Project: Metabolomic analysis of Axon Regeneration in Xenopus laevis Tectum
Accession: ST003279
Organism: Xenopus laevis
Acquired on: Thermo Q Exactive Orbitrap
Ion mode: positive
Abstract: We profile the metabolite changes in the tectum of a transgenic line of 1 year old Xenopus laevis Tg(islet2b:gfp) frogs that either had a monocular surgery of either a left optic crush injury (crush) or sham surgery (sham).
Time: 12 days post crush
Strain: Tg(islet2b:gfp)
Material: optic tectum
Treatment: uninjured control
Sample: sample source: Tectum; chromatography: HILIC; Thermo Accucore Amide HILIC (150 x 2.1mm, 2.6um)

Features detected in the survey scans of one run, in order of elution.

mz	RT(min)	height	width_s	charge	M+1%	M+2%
313.0817	0.87	4.6e4	4	-	-	-
295.1002	0.87	4.4e4	6	-	-	-
603.3210	0.87	4.4e4	5	-	-	-
475.3016	0.87	4.4e4	8	-	-	-
269.1099	0.87	4.4e4	7	-	-	-
265.0785	0.87	4.3e4	9	-	-	-
165.0476	0.87	4.2e4	4	-	-	-
342.1007	0.87	4.0e4	10	-	-	-
283.1255	0.87	4.0e4	12	-	-	-
245.1100	0.87	4.0e4	7	-	-	-
501.3745	0.87	3.9e4	7	-	-	-
500.2991	0.87	3.9e4	5	-	-	-
445.2914	0.87	3.8e4	5	-	-	-
205.0738	0.87	3.8e4	8	-	-	-
518.3731	0.87	3.8e4	7	-	-	-
408.3672	0.87	3.8e4	12	-	-	-
514.3148	0.87	3.7e4	4	-	-	-
263.1204	0.87	3.7e4	4	-	-	-
228.1952	0.87	3.6e4	3	-	-	-
457.3485	0.87	3.4e4	5	-	-	-
548.2989	0.87	3.4e4	4	-	-	-
83.0607	1.08	5.0e5	4	-	-	-
88.1124	1.08	3.6e5	4	-	-	-
79.9901	1.08	2.4e5	4	-	-	-
570.4554	1.08	2.1e5	4	1	25	-
487.3587	1.08	2.0e5	4	1	14	-
443.3326	1.08	2.0e5	4	1	17	-
429.3711	1.08	1.8e5	4	1	31	-
203.1748	1.08	1.7e5	4	-	-	-
512.4139	1.08	1.7e5	5	1	34	-
459.3274	1.08	1.7e5	4	1	26	-
473.3432	1.08	1.6e5	4	-	-	-
542.4242	1.08	1.6e5	5	1	29	-
556.4399	1.08	1.6e5	5	1	35	-
144.9817	1.08	1.6e5	4	-	-	-
484.3825	1.08	1.4e5	5	1	24	-
398.2399	1.08	1.3e5	4	-	-	-
528.4087	1.08	1.3e5	5	1	31	-
493.3117	1.08	1.3e5	4	-	-	-
614.4815	1.08	1.2e5	5	-	-	-
415.3014	1.08	1.2e5	4	-	-	-
586.4503	1.08	1.2e5	5	1	32	-
453.2079	1.08	1.2e5	4	-	-	-
429.3171	1.08	1.2e5	4	1	18	-
445.3119	1.08	1.2e5	4	-	-	-
517.3692	1.08	1.1e5	4	1	30	-
537.3378	1.08	1.1e5	5	-	-	-
600.4659	1.08	1.1e5	5	1	33	-
575.4108	1.08	1.0e5	4	-	-	-
401.2859	1.08	9.4e4	4	-	-	-
95.0606	1.08	9.2e4	4	-	-	-
547.3795	1.08	9.0e4	5	1	29	-
489.3380	1.08	8.9e4	4	1	31	-
479.3574	1.08	8.8e4	4	-	-	-
497.2340	1.08	8.7e4	4	-	-	-
116.1069	1.08	8.4e4	4	-	-	-
591.3848	1.08	8.1e4	4	-	-	-
399.3066	1.08	7.8e4	4	-	-	-
119.1178	1.08	7.8e4	4	-	-	-
644.4920	1.08	7.6e4	5	1	36	-
547.3587	1.08	7.5e4	4	1	35	-
631.2986	1.08	7.5e4	4	1	32	-
553.3116	1.08	7.4e4	4	-	-	-
625.3899	1.08	7.3e4	5	1	39	-
533.3432	1.08	7.3e4	4	-	-	-
503.3327	1.08	7.1e4	4	-	-	-
519.3275	1.08	7.1e4	4	-	-	-
630.4763	1.08	7.1e4	5	1	39	-
587.2727	1.08	7.0e4	4	-	-	-
533.3640	1.08	6.9e4	4	1	40	-
615.3247	1.08	6.8e4	4	-	-	-
563.3535	1.08	6.6e4	4	-	-	-
577.3693	1.08	6.5e4	4	-	-	-
505.3118	1.08	6.3e4	4	-	-	-
541.2601	1.08	6.2e4	4	-	-	-
616.4608	1.08	6.2e4	6	1	34	-
146.9799	1.08	6.0e4	4	-	-	-
685.3899	1.08	6.0e4	4	-	-	-
547.2781	1.08	5.8e4	14	1	31	-
675.3247	1.08	5.7e4	4	-	-	-
477.3418	1.08	5.5e4	4	-	-	-
489.3170	1.08	5.5e4	4	-	-	-
509.2856	1.08	5.3e4	4	-	-	-
371.2753	1.08	5.2e4	5	-	-	-
659.3507	1.08	5.1e4	4	-	-	-
621.3955	1.08	4.9e4	4	-	-	-
635.4110	1.08	4.9e4	4	1	45	-
688.5180	1.08	4.9e4	5	1	32	-
607.3798	1.08	4.8e4	4	-	-	-
461.2853	1.08	4.2e4	5	-	-	-
461.3469	1.08	4.2e4	4	-	-	-
385.2909	1.08	4.2e4	4	-	-	-
475.3013	1.08	4.2e4	4	-	-	-
540.4238	1.08	4.2e4	6	1	37	-
549.3380	1.08	4.0e4	4	-	-	-
283.3179	1.08	4.0e4	4	-	-	-
585.2860	1.08	3.9e4	4	-	-	-
713.4420	1.08	3.9e4	5	-	-	-
330.3142	1.08	3.6e4	4	-	-	-
455.3754	1.08	3.6e4	5	-	-	-
459.3065	1.08	3.6e4	4	-	-	-
663.4629	1.08	3.5e4	5	-	-	-
665.4212	1.08	3.4e4	5	-	-	-
660.4870	1.08	3.4e4	5	1	41	-
703.3768	1.08	3.4e4	5	-	-	-
679.4369	1.08	3.3e4	4	-	-	-
572.4347	1.09	9.2e4	5	1	35	-
561.3953	1.09	8.9e4	5	1	35	-
619.4370	1.09	8.5e4	5	-	-	-
581.3639	1.09	8.3e4	5	1	43	-
591.4055	1.09	7.9e4	5	1	25	-
527.4329	1.09	6.7e4	5	-	-	-
605.4212	1.09	6.5e4	5	1	31	-
577.3900	1.09	5.4e4	5	1	25	-
702.5337	1.09	5.1e4	6	1	39	-
635.4316	1.09	4.2e4	5	-	-	-
198.0971	1.20	4.9e5	8	-	-	-
123.0551	1.20	1.8e5	6	-	-	-
279.0924	1.23	4.4e5	6	1	21	-
179.0632	1.23	1.4e5	5	-	-	-
324.1500	1.23	1.1e5	4	-	-	-
468.4395	1.23	9.9e4	9	1	29	-
380.3356	1.23	6.7e4	6	-	-	-
399.3067	1.23	5.5e4	4	-	-	-
525.2863	1.23	5.1e4	5	-	-	-
352.3045	1.23	4.9e4	7	-	-	-
173.1069	1.23	4.9e4	7	-	-	-
202.1795	1.23	4.5e4	5	-	-	-
708.5087	1.23	4.3e4	7	1	45	-
231.1266	1.23	4.2e4	7	-	-	-
285.2091	1.23	4.1e4	5	-	-	-
452.3930	1.23	3.8e4	5	-	-	-
489.3595	1.23	3.8e4	4	-	-	-
285.2891	1.23	3.6e4	5	-	-	-
729.4162	1.23	3.6e4	5	-	-	-
146.1171	1.25	4.5e5	5	1	8	-
113.1073	1.25	4.1e5	5	1	6	-
167.1538	1.25	3.8e5	5	1	10	-
79.9901	1.25	3.7e5	4	-	-	-
217.1040	1.25	3.5e5	7	1	8	-
321.1299	1.25	3.3e5	5	1	14	8
300.3250	1.25	2.9e5	5	1	20	-
212.1486	1.25	2.7e5	7	-	-	-
360.3611	1.25	2.5e5	5	1	27	-
440.4083	1.25	2.5e5	7	1	29	-
277.1039	1.25	2.3e5	5	1	13	-
421.3158	1.25	2.2e5	6	1	24	-
282.3145	1.25	2.0e5	5	1	18	28
100.1122	1.25	1.9e5	4	-	-	-
118.1226	1.25	1.9e5	4	-	-	-
318.2910	1.25	1.9e5	6	-	-	-
95.0606	1.25	1.7e5	3	-	-	-
429.3712	1.25	1.7e5	5	1	30	-
346.3091	1.25	1.5e5	5	1	22	-
203.1748	1.25	1.4e5	5	-	-	-
87.1001	1.25	1.4e5	4	-	-	-
483.1638	1.25	1.3e5	7	1	33	-
81.0451	1.25	1.2e5	4	-	-	-
144.9817	1.25	1.2e5	4	-	-	-
497.2340	1.25	9.2e4	4	-	-	-
123.0789	1.25	9.0e4	4	-	-	-
597.3378	1.25	9.0e4	5	1	29	-
228.2679	1.25	8.5e4	5	-	-	-
139.1226	1.25	8.2e4	5	-	-	-
318.2780	1.25	8.2e4	6	1	21	-
103.0949	1.25	8.1e4	4	-	-	-
116.1069	1.25	8.1e4	6	-	-	-
481.2602	1.25	7.9e4	5	-	-	-
527.2726	1.25	7.9e4	5	-	-	-
641.3640	1.25	7.5e4	5	1	38	-
553.3117	1.25	7.5e4	5	1	34	-
132.1016	1.25	7.4e4	5	-	-	-
326.3769	1.25	7.2e4	6	-	-	-
658.5076	1.25	7.1e4	5	-	-	-
155.1440	1.25	7.0e4	7	-	-	-
119.1178	1.25	6.9e4	6	-	-	-
631.2989	1.25	6.8e4	4	1	27	41
296.2937	1.25	6.7e4	4	-	-	-
312.2885	1.25	6.7e4	4	-	-	-
111.0917	1.25	6.6e4	5	-	-	-
587.2728	1.25	6.5e4	5	1	35	33
180.0584	1.25	6.5e4	3	-	-	-
314.3041	1.25	6.4e4	5	-	-	-
233.0778	1.25	6.3e4	7	-	-	-
348.3248	1.25	6.2e4	7	-	-	-
483.2467	1.25	6.2e4	5	-	-	-
571.2988	1.25	6.1e4	5	-	-	-
342.3355	1.25	6.0e4	6	-	-	-
449.2857	1.25	6.0e4	5	-	-	-
320.2881	1.25	5.9e4	5	-	-	-
541.2602	1.25	5.5e4	5	-	-	-
337.1451	1.25	5.5e4	7	-	-	-
366.3201	1.25	5.5e4	7	-	-	-
675.3248	1.25	5.4e4	5	1	39	-
146.9799	1.25	5.3e4	7	-	-	-
270.2782	1.25	5.1e4	4	-	-	-
685.3898	1.25	4.8e4	5	1	40	-
87.0920	1.25	4.7e4	4	-	-	-
313.3201	1.25	4.7e4	5	-	-	-
499.4016	1.25	4.6e4	5	-	-	-
153.1382	1.25	4.5e4	6	-	-	-
563.3538	1.25	4.5e4	5	-	-	-
509.2857	1.25	4.4e4	4	-	-	-
320.2936	1.25	4.1e4	7	-	-	-
97.0762	1.25	4.1e4	4	-	-	-
543.2468	1.25	4.0e4	5	-	-	-
674.5026	1.25	3.9e4	20	-	-	-
719.3508	1.25	3.8e4	5	-	-	-
338.2596	1.25	3.7e4	8	-	-	-
368.4238	1.25	3.7e4	5	-	-	-
489.3171	1.25	3.6e4	5	-	-	-
444.3070	1.25	3.4e4	6	-	-	-
540.4450	1.25	3.4e4	5	-	-	-
494.3149	1.25	3.4e4	4	-	-	-
340.3198	1.25	3.4e4	4	-	-	-
330.3143	1.25	3.3e4	9	-	-	-
198.0972	1.55	5.2e5	5	1	5	-
460.2677	1.55	4.7e5	5	1	30	-
240.1798	1.55	4.4e5	5	1	9	-
324.1501	1.55	4.4e5	5	1	18	-
195.1222	1.55	3.5e5	5	-	-	-
239.1482	1.55	2.8e5	5	1	9	-
440.4084	1.55	2.1e5	5	1	28	-
268.2109	1.55	1.8e5	6	-	-	-
478.2916	1.55	1.7e5	5	1	29	35
123.0552	1.55	1.6e5	5	-	-	-
141.1382	1.55	1.5e5	6	-	-	-
483.1639	1.55	1.3e5	5	1	31	-
283.1742	1.55	1.1e5	5	-	-	-
462.2405	1.55	1.1e5	5	-	-	-
708.5088	1.55	1.1e5	4	1	42	-
394.3515	1.55	1.1e5	6	1	29	-
399.2493	1.55	1.0e5	5	-	-	-
208.1174	1.55	9.8e4	5	-	-	-
434.2655	1.55	9.0e4	5	-	-	-
400.3045	1.55	8.7e4	5	-	-	-
337.1453	1.55	8.7e4	6	-	-	-
250.2005	1.55	8.1e4	5	-	-	-
396.3307	1.55	7.7e4	5	-	-	-
468.4396	1.55	7.6e4	5	-	-	-
452.3203	1.55	7.3e4	5	-	-	-
416.2265	1.55	7.1e4	5	-	-	-
444.3071	1.55	6.9e4	5	-	-	-
472.3620	1.55	6.9e4	5	-	-	-
285.2892	1.55	6.8e4	5	-	-	-
680.4782	1.55	6.2e4	5	-	-	-
428.3358	1.55	6.0e4	5	-	-	-
138.1217	1.55	5.8e4	6	-	-	-
254.1590	1.55	5.6e4	5	-	-	-
280.1900	1.55	5.3e4	5	-	-	-
326.2525	1.55	5.2e4	7	-	-	-
578.3363	1.55	5.1e4	5	-	-	-
336.2733	1.55	5.0e4	6	-	-	-
336.3097	1.55	4.8e4	5	-	-	-
196.1075	1.55	4.5e4	6	-	-	-
358.2575	1.55	4.4e4	5	-	-	-
352.3047	1.55	4.3e4	6	-	-	-
243.1550	1.55	4.3e4	5	-	-	-
206.1018	1.55	4.2e4	6	-	-	-
231.1266	1.55	4.2e4	5	-	-	-
360.2368	1.55	4.1e4	5	-	-	-
503.3326	1.55	3.9e4	6	-	-	-
472.2736	1.55	3.8e4	5	-	-	-
462.2965	1.55	3.6e4	6	-	-	-
466.4087	1.55	3.5e4	10	-	-	-
245.1100	1.55	3.4e4	3	-	-	-
300.3251	1.56	4.7e5	6	1	20	-
217.1041	1.56	4.5e5	6	1	9	-
321.1300	1.56	4.5e5	6	1	16	8
328.2319	1.56	4.4e5	5	1	18	15
75.1003	1.56	4.3e5	4	-	-	-
477.3083	1.56	3.9e5	14	1	17	-
125.1072	1.56	3.2e5	5	-	-	-
118.1226	1.56	3.1e5	6	-	-	-
532.3826	1.56	3.1e5	6	1	34	-
282.3147	1.56	3.1e5	5	1	19	23
576.4087	1.56	3.0e5	6	1	30	-
318.2912	1.56	3.0e5	6	1	20	31
610.3697	1.56	2.8e5	6	1	32	29
180.0585	1.56	2.7e5	4	-	-	-
421.3159	1.56	2.7e5	5	1	26	-
488.3565	1.56	2.7e5	6	1	28	-
620.4348	1.56	2.6e5	5	-	-	-
263.0881	1.56	2.5e5	6	1	19	-
566.3436	1.56	2.5e5	6	1	26	27
277.1040	1.56	2.5e5	6	1	13	-
372.2580	1.56	2.5e5	5	1	15	-
273.1663	1.56	2.4e5	7	-	-	-
353.1442	1.56	2.3e5	6	1	28	-
522.3177	1.56	2.3e5	6	-	-	-
393.2847	1.56	2.3e5	5	1	27	-
203.1749	1.56	2.1e5	5	1	11	-
654.3957	1.56	2.1e5	6	1	37	30
69.0453	1.56	2.0e5	4	-	-	-
233.2006	1.56	2.0e5	6	1	21	-
346.3093	1.56	1.8e5	6	1	25	-
116.1070	1.56	1.8e5	5	-	-	-
111.0918	1.56	1.8e5	4	-	-	-
416.2840	1.56	1.8e5	5	1	17	-
664.4608	1.56	1.7e5	6	1	44	-
444.3304	1.56	1.7e5	6	1	25	-
352.1813	1.56	1.7e5	5	1	28	-
139.1227	1.56	1.7e5	4	-	-	-
251.1846	1.56	1.6e5	5	-	-	-
228.2680	1.56	1.6e5	5	-	-	-
698.4219	1.56	1.6e5	6	1	35	29
97.0763	1.56	1.5e5	4	-	-	-
429.3713	1.56	1.5e5	5	1	26	-
482.4036	1.56	1.4e5	5	1	28	-
460.3100	1.56	1.4e5	6	1	25	-
438.3775	1.56	1.4e5	5	1	20	-
342.3356	1.56	1.4e5	5	-	-	-
179.0633	1.56	1.3e5	5	-	-	-
553.3120	1.56	1.3e5	5	1	29	-
493.3120	1.56	1.2e5	5	1	26	-
587.2729	1.56	1.2e5	5	1	27	40
299.1204	1.56	1.2e5	5	-	-	-
82.0530	1.56	1.2e5	5	-	-	-
708.4869	1.56	1.2e5	5	1	43	-
318.2782	1.56	1.1e5	6	1	22	-
155.1441	1.56	1.1e5	7	-	-	-
196.2054	1.56	1.1e5	7	-	-	-
348.3249	1.56	1.0e5	6	1	25	40
173.1069	1.56	1.0e5	5	-	-	-
527.2731	1.56	9.9e4	4	-	-	-
277.1132	1.56	9.9e4	6	1	21	-
468.3881	1.56	9.6e4	6	1	32	-
314.3043	1.56	9.6e4	5	-	-	-
424.3619	1.56	9.6e4	6	-	-	-
182.1899	1.56	9.2e4	10	-	-	-
90.0917	1.56	9.2e4	4	-	-	-
410.3463	1.56	9.1e4	5	1	24	-
386.2371	1.56	9.0e4	6	-	-	-
312.2887	1.56	8.9e4	6	-	-	-
742.4478	1.56	8.7e4	6	1	39	29
313.3202	1.56	8.7e4	5	-	-	-
219.0945	1.56	8.5e4	4	-	-	-
114.1278	1.56	8.4e4	5	-	-	-
101.1076	1.56	8.2e4	5	-	-	-
454.3723	1.56	8.2e4	6	-	-	-
119.1178	1.56	8.1e4	7	-	-	-
233.0779	1.56	8.1e4	7	-	-	-
74.0959	1.56	8.0e4	6	-	-	-
90.9770	1.56	7.9e4	6	-	-	-
581.3643	1.56	7.9e4	5	-	-	-
331.2080	1.56	7.8e4	6	-	-	-
296.2938	1.56	7.7e4	7	-	-	-
440.3567	1.56	7.7e4	5	-	-	-
380.3359	1.56	7.6e4	5	-	-	-
449.2859	1.56	7.5e4	5	-	-	-
571.2989	1.56	7.5e4	6	-	-	-
366.2910	1.56	7.3e4	6	-	-	-
487.3589	1.56	7.3e4	5	-	-	-
270.2783	1.56	7.1e4	6	-	-	-
474.2895	1.56	7.0e4	5	-	-	-
242.2835	1.56	6.9e4	6	-	-	-
543.2470	1.56	6.9e4	6	-	-	-
153.1382	1.56	6.8e4	6	-	-	-
202.1796	1.56	6.7e4	5	-	-	-
430.2632	1.56	6.6e4	6	-	-	-
94.0655	1.56	6.6e4	3	-	-	-
483.2471	1.56	6.4e4	5	-	-	-
524.3144	1.56	6.4e4	6	-	-	-
509.2859	1.56	6.2e4	6	-	-	-
615.3249	1.56	6.1e4	6	-	-	-
786.4741	1.56	6.1e4	5	1	41	-
449.3473	1.56	6.1e4	6	-	-	-
443.3329	1.56	6.1e4	5	-	-	-
158.1536	1.56	6.0e4	7	-	-	-
752.5131	1.56	5.9e4	6	1	53	-
366.3203	1.56	5.8e4	6	-	-	-
301.0743	1.56	5.8e4	5	-	-	-
199.0007	1.56	5.8e4	4	-	-	-
299.3050	1.56	5.7e4	4	-	-	-
271.2736	1.56	5.6e4	5	-	-	-
338.2597	1.56	5.6e4	6	-	-	-
368.4239	1.56	5.5e4	5	-	-	-
313.1975	1.56	5.5e4	7	-	-	-
340.3199	1.56	5.3e4	5	-	-	-
374.3404	1.56	5.2e4	6	-	-	-
258.2783	1.56	5.2e4	5	-	-	-
729.4165	1.56	5.1e4	5	-	-	-
429.3174	1.56	5.1e4	5	-	-	-
560.3260	1.56	5.0e4	6	-	-	-
108.0809	1.56	5.0e4	6	-	-	-
150.1274	1.56	4.9e4	5	-	-	-
160.1328	1.56	4.9e4	5	-	-	-
415.3017	1.56	4.8e4	5	-	-	-
459.3277	1.56	4.7e4	5	-	-	-
140.0679	1.56	4.7e4	8	-	-	-
285.3272	1.56	4.7e4	6	-	-	-
371.0911	1.56	4.7e4	4	-	-	-
516.3878	1.56	4.5e4	7	-	-	-
188.1640	1.56	4.5e4	5	-	-	-
302.2834	1.56	4.4e4	4	-	-	-
91.0544	1.56	4.4e4	5	-	-	-
368.3511	1.56	4.4e4	6	-	-	-
407.1663	1.56	4.3e4	5	-	-	-
122.0964	1.56	4.3e4	4	-	-	-
398.2401	1.56	4.3e4	7	-	-	-
